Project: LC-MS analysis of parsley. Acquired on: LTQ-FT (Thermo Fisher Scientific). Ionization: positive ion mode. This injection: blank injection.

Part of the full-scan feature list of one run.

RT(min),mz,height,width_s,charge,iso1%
91.58,649.988,7.9e3,25,-,-
91.58,690.611,5.2e3,18,-,-
91.58,589.465,5.1e3,22,-,-
91.58,552.494,5.0e3,31,-,-
91.65,581.572,9.2e3,22,-,-
91.69,526.215,7.8e3,11,-,-
91.69,736.691,5.5e3,16,-,-
91.69,277.180,4.7e3,27,-,-
91.73,1104.977,4.9e3,25,-,-
91.76,524.361,6.3e3,33,2,47
91.76,526.208,5.3e3,13,-,-
91.80,849.995,4.9e3,16,-,-
91.88,1381.223,6.0e3,15,-,-
91.95,480.424,6.9e3,13,-,-
91.99,650.015,8.6e3,22,-,-
91.99,526.204,8.2e3,18,-,-
91.99,341.251,7.1e3,145,-,-
91.99,613.904,6.7e3,22,-,-
91.99,736.678,5.9e3,18,-,-
91.99,690.638,5.3e3,18,-,-
91.99,850.010,4.9e3,18,-,-
92.02,480.450,6.7e3,24,-,-
92.02,554.176,5.9e3,125,-,-
92.17,526.191,9.0e3,31,-,-
92.17,649.997,9.0e3,18,-,-
92.17,613.888,7.4e3,20,-,-
92.17,480.441,6.6e3,27,-,-
92.17,690.622,6.0e3,62,-,-
92.17,1104.975,4.9e3,31,-,-
92.17,986.664,4.7e3,33,1,41
92.17,409.267,4.1e3,13,-,-
92.24,502.349,5.5e3,27,-,-
92.28,650.021,7.7e3,9,-,-
92.39,329.287,6.2e3,25,-,-
92.39,295.227,6.0e3,11,-,-
92.43,526.195,7.7e3,13,-,-
92.43,1381.200,6.0e3,25,-,-
92.43,613.894,5.5e3,13,-,-
92.43,389.112,5.3e3,27,-,-
92.43,552.503,4.9e3,11,-,-
